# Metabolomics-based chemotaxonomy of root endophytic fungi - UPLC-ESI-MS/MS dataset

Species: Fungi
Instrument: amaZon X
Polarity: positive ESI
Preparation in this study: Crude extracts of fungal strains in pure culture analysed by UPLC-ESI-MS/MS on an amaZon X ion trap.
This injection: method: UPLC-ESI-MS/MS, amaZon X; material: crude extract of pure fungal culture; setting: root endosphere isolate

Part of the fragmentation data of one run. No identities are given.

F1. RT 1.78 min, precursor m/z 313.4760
118.147 Th, 42;
141.140 Th, 33;
147.022 Th, 27;
151.151 Th, 36;
165.024 Th, 35;
168.050 Th, 54;
170.991 Th, 48;
172.196 Th, 28;
185.209 Th, 71;
187.147 Th, 57;
199.146 Th, 36;
213.116 Th, 26;
235.087 Th, 100;
238.883 Th, 33;
248.928 Th, 43;
249.990 Th, 26;
254.897 Th, 28;
260.142 Th, 30;
268.138 Th, 31;
269.772 Th, 30;
271.950 Th, 30;
276.053 Th, 39;
277.319 Th, 41;
280.835 Th, 29;
296.354 Th, 71;
296.726 Th, 27;
297.159 Th, 46;
300.990 Th, 27

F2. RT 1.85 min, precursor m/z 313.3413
111.125 Th, 34;
123.055 Th, 29;
137.000 Th, 42;
138.147 Th, 29;
151.032 Th, 21;
172.178 Th, 44;
180.084 Th, 26;
182.221 Th, 29;
232.991 Th, 39;
234.866 Th, 43;
237.215 Th, 59;
237.803 Th, 33;
239.062 Th, 36;
248.960 Th, 51;
252.990 Th, 23;
257.292 Th, 100;
263.116 Th, 35;
267.959 Th, 41;
268.835 Th, 27;
269.112 Th, 43;
288.932 Th, 21;
291.897 Th, 69;
293.860 Th, 38;
295.056 Th, 74;
295.269 Th, 64;
296.846 Th, 56;
296.996 Th, 47;
305.001 Th, 40

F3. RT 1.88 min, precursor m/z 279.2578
106.084 Th, 34;
108.000 Th, 32;
119.945 Th, 39;
124.991 Th, 27;
135.053 Th, 25;
149.022 Th, 31;
150.176 Th, 49;
164.119 Th, 33;
173.208 Th, 38;
177.125 Th, 76;
180.052 Th, 100;
180.222 Th, 67;
190.022 Th, 26;
203.991 Th, 29;
205.022 Th, 49;
214.084 Th, 64;
217.241 Th, 33;
218.177 Th, 88;
218.959 Th, 69;
223.960 Th, 32;
233.121 Th, 54;
237.106 Th, 45;
239.959 Th, 28;
243.258 Th, 55;
248.272 Th, 50;
259.084 Th, 53;
259.959 Th, 59;
261.105 Th, 98

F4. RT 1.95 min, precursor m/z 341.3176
112.116 Th, 31;
117.128 Th, 33;
170.147 Th, 17;
185.022 Th, 45;
204.093 Th, 59;
209.210 Th, 14;
236.991 Th, 84;
237.959 Th, 48;
265.147 Th, 55;
266.177 Th, 19;
270.053 Th, 17;
284.178 Th, 32;
285.147 Th, 36;
293.835 Th, 19;
294.897 Th, 27;
312.146 Th, 20;
314.117 Th, 18;
314.927 Th, 33;
318.054 Th, 30;
318.710 Th, 21;
322.258 Th, 100;
322.897 Th, 36;
323.160 Th, 87;
324.149 Th, 73;
324.383 Th, 22;
326.084 Th, 23;
336.741 Th, 30;
339.366 Th, 26

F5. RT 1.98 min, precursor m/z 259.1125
123.960 Th, 15;
129.025 Th, 93;
131.110 Th, 8;
144.989 Th, 8;
173.967 Th, 100;
195.924 Th, 4;
199.178 Th, 16;
202.959 Th, 46;
212.084 Th, 13;
213.054 Th, 32;
214.962 Th, 47;
225.084 Th, 13;
231.210 Th, 36;
236.803 Th, 30;
238.838 Th, 9;
239.119 Th, 12;
240.064 Th, 43;
241.046 Th, 12;
242.063 Th, 77;
256.897 Th, 49

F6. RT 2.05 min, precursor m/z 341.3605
123.164 Th, 100;
135.116 Th, 30;
139.084 Th, 23;
156.894 Th, 43;
166.116 Th, 18;
173.959 Th, 26;
181.054 Th, 26;
185.147 Th, 23;
216.928 Th, 19;
227.116 Th, 29;
227.930 Th, 41;
243.927 Th, 17;
253.084 Th, 46;
265.991 Th, 31;
268.122 Th, 36;
271.959 Th, 18;
282.125 Th, 44;
295.712 Th, 47;
296.366 Th, 15;
297.115 Th, 19;
305.146 Th, 38;
306.897 Th, 15;
321.269 Th, 16;
321.992 Th, 35;
322.166 Th, 18;
322.983 Th, 18;
325.129 Th, 80;
336.084 Th, 20

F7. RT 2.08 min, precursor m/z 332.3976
144.147 Th, 3;
156.123 Th, 26;
157.076 Th, 9;
243.152 Th, 3;
245.016 Th, 4;
253.894 Th, 2;
256.052 Th, 2;
256.961 Th, 2;
259.147 Th, 4;
261.178 Th, 4;
287.929 Th, 3;
288.960 Th, 3;
290.150 Th, 2;
291.022 Th, 3;
292.032 Th, 4;
300.083 Th, 83;
301.140 Th, 19;
305.116 Th, 4;
308.808 Th, 3;
313.265 Th, 100;
314.215 Th, 31;
315.098 Th, 6;
317.147 Th, 3

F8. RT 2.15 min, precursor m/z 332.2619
156.062 Th, 24;
157.105 Th, 9;
203.116 Th, 3;
258.722 Th, 2;
259.117 Th, 2;
261.084 Th, 2;
287.991 Th, 3;
300.071 Th, 87;
300.932 Th, 5;
301.157 Th, 8;
302.117 Th, 2;
308.866 Th, 2;
313.255 Th, 100;
314.185 Th, 23;
314.334 Th, 4;
315.249 Th, 6

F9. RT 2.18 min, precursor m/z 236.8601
102.110 Th, 3;
118.058 Th, 100;
119.127 Th, 5;
121.084 Th, 4;
138.897 Th, 4;
145.021 Th, 3;
147.869 Th, 4;
149.995 Th, 4;
157.125 Th, 6;
167.057 Th, 5;
173.084 Th, 4;
176.022 Th, 2;
177.222 Th, 5;
177.953 Th, 9;
181.115 Th, 3;
189.082 Th, 8;
191.111 Th, 5;
193.053 Th, 11;
194.980 Th, 16;
195.122 Th, 2;
204.900 Th, 3;
207.085 Th, 3;
208.022 Th, 3;
213.751 Th, 6;
217.856 Th, 4;
218.989 Th, 16

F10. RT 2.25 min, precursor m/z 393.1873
149.024 Th, 57;
157.178 Th, 37;
184.085 Th, 39;
205.084 Th, 53;
249.152 Th, 63;
250.116 Th, 40;
250.990 Th, 39;
260.247 Th, 36;
265.107 Th, 48;
267.949 Th, 100;
268.116 Th, 100;
269.164 Th, 89;
280.017 Th, 78;
281.178 Th, 64;
303.147 Th, 46;
316.988 Th, 33;
331.092 Th, 86;
331.898 Th, 49;
332.223 Th, 44;
333.899 Th, 36;
335.090 Th, 60;
349.178 Th, 40;
351.803 Th, 68;
354.959 Th, 76;
358.018 Th, 32;
365.115 Th, 45;
373.897 Th, 84;
375.040 Th, 45

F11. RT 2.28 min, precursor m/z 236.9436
107.084 Th, 2;
108.035 Th, 9;
118.060 Th, 100;
119.053 Th, 4;
135.178 Th, 4;
138.931 Th, 4;
145.959 Th, 2;
149.053 Th, 3;
149.948 Th, 8;
158.866 Th, 5;
177.032 Th, 7;
177.835 Th, 7;
191.065 Th, 6;
193.022 Th, 6;
194.996 Th, 11;
196.928 Th, 3;
199.116 Th, 4;
205.991 Th, 5;
207.102 Th, 8;
207.959 Th, 3;
214.022 Th, 3;
215.084 Th, 6;
215.772 Th, 5;
217.053 Th, 3;
218.090 Th, 5;
218.928 Th, 4;
219.966 Th, 11;
231.897 Th, 3

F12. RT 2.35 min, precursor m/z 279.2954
123.116 Th, 16;
133.022 Th, 20;
143.022 Th, 29;
147.106 Th, 29;
150.116 Th, 17;
151.147 Th, 26;
152.990 Th, 16;
177.072 Th, 36;
180.014 Th, 94;
186.959 Th, 13;
205.078 Th, 26;
208.147 Th, 42;
215.183 Th, 15;
218.960 Th, 100;
219.928 Th, 44;
220.187 Th, 27;
220.959 Th, 19;
231.834 Th, 48;
233.053 Th, 15;
237.272 Th, 29;
242.928 Th, 24;
243.122 Th, 23;
245.116 Th, 58;
260.173 Th, 27;
260.911 Th, 93;
261.961 Th, 17;
262.277 Th, 14;
263.236 Th, 51

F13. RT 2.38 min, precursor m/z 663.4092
223.928 Th, 5;
336.108 Th, 5;
366.866 Th, 5;
441.834 Th, 6;
459.459 Th, 5;
495.228 Th, 14;
551.343 Th, 37;
552.330 Th, 25;
552.670 Th, 5;
590.522 Th, 6;
592.773 Th, 6;
598.754 Th, 4;
603.148 Th, 5;
607.343 Th, 100;
607.755 Th, 14;
608.277 Th, 33;
609.147 Th, 4;
609.369 Th, 9;
618.822 Th, 5;
627.929 Th, 7;
628.156 Th, 4;
643.690 Th, 8;
644.715 Th, 6;
646.036 Th, 6;
646.522 Th, 5;
646.898 Th, 5;
651.492 Th, 5;
658.366 Th, 6

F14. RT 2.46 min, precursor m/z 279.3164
119.106 Th, 17;
121.084 Th, 22;
139.147 Th, 57;
143.044 Th, 30;
149.062 Th, 37;
163.022 Th, 34;
166.866 Th, 19;
167.072 Th, 69;
180.056 Th, 58;
181.085 Th, 22;
187.178 Th, 46;
203.084 Th, 67;
203.866 Th, 26;
204.926 Th, 40;
206.240 Th, 17;
219.065 Th, 84;
220.125 Th, 55;
227.037 Th, 67;
236.197 Th, 41;
237.147 Th, 18;
242.942 Th, 20;
245.208 Th, 84;
248.835 Th, 24;
260.114 Th, 100;
261.018 Th, 48;
261.212 Th, 18;
261.950 Th, 38;
263.308 Th, 44

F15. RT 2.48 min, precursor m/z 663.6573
319.022 Th, 5;
495.204 Th, 19;
496.301 Th, 6;
497.178 Th, 6;
550.086 Th, 6;
551.340 Th, 55;
551.910 Th, 7;
552.224 Th, 32;
552.780 Th, 5;
552.951 Th, 5;
577.723 Th, 5;
592.740 Th, 5;
599.733 Th, 8;
601.909 Th, 5;
606.956 Th, 8;
607.246 Th, 100;
607.401 Th, 13;
608.285 Th, 54;
609.252 Th, 10;
620.897 Th, 6;
625.866 Th, 8;
642.773 Th, 6;
644.686 Th, 7;
645.630 Th, 7;
646.151 Th, 6;
646.645 Th, 9;
647.337 Th, 5;
660.126 Th, 6

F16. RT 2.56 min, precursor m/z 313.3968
103.115 Th, 31;
109.085 Th, 42;
111.144 Th, 28;
137.041 Th, 60;
140.053 Th, 100;
143.178 Th, 40;
145.083 Th, 25;
159.115 Th, 41;
172.121 Th, 27;
182.116 Th, 63;
186.084 Th, 28;
190.053 Th, 61;
195.897 Th, 72;
207.084 Th, 40;
222.147 Th, 60;
232.048 Th, 90;
237.865 Th, 39;
249.022 Th, 33;
251.086 Th, 42;
261.273 Th, 34;
264.147 Th, 27;
269.772 Th, 30;
275.866 Th, 58;
285.073 Th, 67;
286.084 Th, 25;
293.998 Th, 86;
295.218 Th, 70;
297.177 Th, 35

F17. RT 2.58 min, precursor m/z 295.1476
111.106 Th, 18;
165.084 Th, 12;
179.022 Th, 13;
189.959 Th, 14;
192.178 Th, 18;
197.053 Th, 22;
199.146 Th, 18;
203.241 Th, 31;
239.108 Th, 72;
243.084 Th, 42;
247.053 Th, 16;
249.928 Th, 13;
254.804 Th, 30;
259.272 Th, 22;
259.808 Th, 27;
265.104 Th, 34;
267.166 Th, 32;
267.308 Th, 27;
271.897 Th, 37;
272.709 Th, 25;
275.054 Th, 30;
275.709 Th, 40;
276.117 Th, 20;
276.963 Th, 100;
277.180 Th, 55;
277.772 Th, 15;
278.077 Th, 19;
279.188 Th, 27

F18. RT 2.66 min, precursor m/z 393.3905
150.073 Th, 100;
162.991 Th, 43;
187.084 Th, 62;
209.085 Th, 42;
213.022 Th, 48;
245.991 Th, 47;
268.119 Th, 86;
269.088 Th, 90;
274.990 Th, 45;
280.070 Th, 100;
282.198 Th, 37;
307.084 Th, 41;
321.147 Th, 52;
329.078 Th, 67;
329.897 Th, 36;
330.366 Th, 35;
330.970 Th, 50;
347.197 Th, 100;
348.080 Th, 40;
348.432 Th, 30;
349.366 Th, 35;
353.377 Th, 36;
357.170 Th, 52;
361.335 Th, 76;
363.035 Th, 33;
375.003 Th, 60;
376.964 Th, 45;
391.678 Th, 53

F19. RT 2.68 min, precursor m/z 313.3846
117.053 Th, 21;
123.097 Th, 39;
125.147 Th, 11;
179.178 Th, 14;
181.990 Th, 11;
187.952 Th, 34;
192.928 Th, 22;
202.022 Th, 40;
228.177 Th, 15;
233.959 Th, 20;
238.930 Th, 15;
244.084 Th, 20;
249.022 Th, 34;
254.991 Th, 35;
257.295 Th, 81;
266.020 Th, 12;
269.211 Th, 28;
271.053 Th, 22;
277.866 Th, 11;
282.996 Th, 14;
285.064 Th, 100;
286.053 Th, 16;
289.928 Th, 24;
291.927 Th, 12;
295.042 Th, 24;
296.302 Th, 14;
296.960 Th, 28;
297.928 Th, 15

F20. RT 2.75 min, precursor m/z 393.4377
157.084 Th, 34;
192.147 Th, 31;
207.071 Th, 30;
216.147 Th, 37;
223.147 Th, 41;
268.141 Th, 97;
269.120 Th, 49;
270.147 Th, 44;
280.080 Th, 39;
283.149 Th, 35;
306.056 Th, 25;
307.982 Th, 36;
335.264 Th, 29;
335.942 Th, 50;
343.115 Th, 33;
348.106 Th, 50;
349.125 Th, 27;
357.959 Th, 33;
359.168 Th, 47;
372.054 Th, 31;
373.164 Th, 28;
374.107 Th, 100;
374.701 Th, 41;
375.034 Th, 70;
375.316 Th, 29;
376.001 Th, 38;
376.341 Th, 72;
377.139 Th, 49

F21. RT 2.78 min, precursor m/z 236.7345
107.998 Th, 10;
118.074 Th, 100;
146.959 Th, 7;
149.809 Th, 5;
150.107 Th, 5;
154.053 Th, 3;
157.991 Th, 4;
167.016 Th, 2;
169.209 Th, 4;
176.022 Th, 3;
176.933 Th, 13;
189.031 Th, 8;
190.119 Th, 4;
193.167 Th, 11;
193.852 Th, 3;
195.116 Th, 14;
199.020 Th, 2;
206.972 Th, 7;
208.084 Th, 3;
216.844 Th, 4;
219.088 Th, 3;
219.875 Th, 4

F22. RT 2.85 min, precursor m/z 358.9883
163.959 Th, 12;
179.084 Th, 9;
191.030 Th, 11;
228.992 Th, 9;
229.918 Th, 13;
236.054 Th, 7;
243.051 Th, 8;
246.043 Th, 8;
255.935 Th, 11;
256.914 Th, 13;
259.972 Th, 9;
269.971 Th, 19;
271.982 Th, 17;
273.972 Th, 21;
294.866 Th, 7;
299.893 Th, 14;
300.076 Th, 14;
301.002 Th, 36;
312.966 Th, 10;
314.046 Th, 100;
315.002 Th, 81;
315.224 Th, 8;
316.001 Th, 10;
325.179 Th, 20;
326.018 Th, 9;
340.053 Th, 7;
341.276 Th, 89;
343.071 Th, 8

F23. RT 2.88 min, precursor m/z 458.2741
171.053 Th, 5;
288.043 Th, 5;
325.998 Th, 7;
338.086 Th, 4;
359.057 Th, 10;
362.928 Th, 4;
374.026 Th, 9;
394.005 Th, 11;
395.074 Th, 100;
396.072 Th, 20;
396.464 Th, 5;
397.050 Th, 13;
400.001 Th, 13;
401.681 Th, 5;
409.053 Th, 5;
413.970 Th, 7;
415.019 Th, 9;
420.955 Th, 6;
422.337 Th, 7;
426.369 Th, 4;
431.347 Th, 6;
438.230 Th, 4;
439.055 Th, 36;
439.970 Th, 10;
440.255 Th, 6;
441.191 Th, 9;
441.824 Th, 6;
442.084 Th, 8

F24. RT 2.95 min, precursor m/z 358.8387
182.116 Th, 4;
184.182 Th, 4;
206.956 Th, 4;
215.272 Th, 4;
227.960 Th, 4;
247.272 Th, 6;
248.116 Th, 7;
255.936 Th, 8;
265.249 Th, 7;
270.070 Th, 7;
273.943 Th, 9;
275.022 Th, 5;
288.071 Th, 4;
295.990 Th, 7;
297.071 Th, 5;
299.966 Th, 13;
300.993 Th, 14;
306.834 Th, 4;
312.334 Th, 9;
313.989 Th, 29;
315.008 Th, 36;
321.116 Th, 9;
325.243 Th, 12;
339.241 Th, 9;
340.101 Th, 8;
340.671 Th, 9;
341.291 Th, 100;
342.308 Th, 5

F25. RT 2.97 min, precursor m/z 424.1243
152.053 Th, 7;
217.903 Th, 6;
227.084 Th, 7;
229.990 Th, 6;
253.987 Th, 100;
256.069 Th, 12;
277.117 Th, 6;
290.928 Th, 10;
311.023 Th, 10;
312.107 Th, 19;
313.021 Th, 13;
327.076 Th, 6;
328.023 Th, 6;
351.928 Th, 7;
361.097 Th, 29;
362.052 Th, 7;
378.029 Th, 13;
379.078 Th, 12;
380.115 Th, 10;
383.951 Th, 11;
388.066 Th, 6;
404.168 Th, 13;
405.114 Th, 16;
406.069 Th, 34;
406.938 Th, 16;
407.333 Th, 16;
411.459 Th, 15;
414.741 Th, 6

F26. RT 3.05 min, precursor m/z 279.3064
119.896 Th, 26;
123.052 Th, 20;
134.084 Th, 16;
136.081 Th, 63;
145.141 Th, 33;
149.144 Th, 58;
175.178 Th, 55;
179.178 Th, 24;
180.026 Th, 77;
187.959 Th, 30;
205.021 Th, 24;
216.147 Th, 52;
217.032 Th, 44;
218.083 Th, 17;
219.056 Th, 25;
219.834 Th, 30;
223.928 Th, 25;
234.822 Th, 25;
236.085 Th, 17;
237.960 Th, 35;
242.120 Th, 26;
243.115 Th, 22;
245.305 Th, 43;
260.113 Th, 67;
261.083 Th, 100;
262.084 Th, 19;
263.296 Th, 31;
264.003 Th, 72

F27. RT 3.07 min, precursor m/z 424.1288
249.022 Th, 28;
253.981 Th, 71;
254.960 Th, 28;
292.082 Th, 29;
310.190 Th, 64;
312.029 Th, 49;
341.272 Th, 43;
361.042 Th, 59;
362.232 Th, 64;
377.904 Th, 51;
378.059 Th, 36;
378.900 Th, 41;
381.991 Th, 27;
384.459 Th, 54;
388.017 Th, 38;
390.053 Th, 34;
392.178 Th, 34;
393.242 Th, 33;
402.778 Th, 56;
405.012 Th, 81;
405.352 Th, 49;
405.742 Th, 56;
406.060 Th, 38;
406.407 Th, 38;
406.962 Th, 100;
407.209 Th, 39;
418.931 Th, 50;
422.165 Th, 32

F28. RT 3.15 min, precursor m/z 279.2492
116.115 Th, 18;
121.106 Th, 21;
137.001 Th, 22;
148.973 Th, 15;
150.053 Th, 17;
165.053 Th, 13;
167.103 Th, 22;
174.057 Th, 17;
180.046 Th, 100;
195.053 Th, 11;
197.006 Th, 27;
198.022 Th, 22;
200.241 Th, 11;
218.030 Th, 12;
219.005 Th, 46;
219.959 Th, 19;
233.015 Th, 44;
234.084 Th, 12;
245.210 Th, 12;
255.887 Th, 22;
257.084 Th, 14;
260.191 Th, 41;
261.136 Th, 75;
261.255 Th, 18;
261.969 Th, 11;
263.140 Th, 46;
266.741 Th, 26;
276.959 Th, 10

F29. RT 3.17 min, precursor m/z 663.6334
495.331 Th, 7;
496.266 Th, 15;
496.953 Th, 7;
498.272 Th, 6;
512.085 Th, 7;
514.901 Th, 7;
527.241 Th, 9;
549.360 Th, 7;
551.239 Th, 60;
551.582 Th, 7;
552.203 Th, 16;
557.334 Th, 7;
598.802 Th, 18;
599.242 Th, 6;
600.796 Th, 12;
607.300 Th, 100;
608.407 Th, 19;
609.388 Th, 8;
616.043 Th, 14;
616.834 Th, 8;
617.923 Th, 8;
618.617 Th, 16;
625.962 Th, 7;
629.334 Th, 13;
640.849 Th, 8;
643.778 Th, 11;
644.137 Th, 7;
645.081 Th, 9

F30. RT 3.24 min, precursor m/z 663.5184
466.834 Th, 7;
477.887 Th, 7;
495.169 Th, 17;
524.382 Th, 14;
535.679 Th, 10;
551.312 Th, 78;
552.232 Th, 25;
552.483 Th, 7;
552.699 Th, 7;
600.767 Th, 19;
607.235 Th, 100;
608.343 Th, 47;
608.993 Th, 10;
614.706 Th, 15;
615.897 Th, 9;
616.182 Th, 8;
616.904 Th, 15;
621.923 Th, 17;
623.428 Th, 7;
627.152 Th, 8;
628.430 Th, 8;
631.857 Th, 7;
644.098 Th, 10;
644.911 Th, 9;
645.428 Th, 7;
646.037 Th, 14;
647.298 Th, 12;
653.062 Th, 7
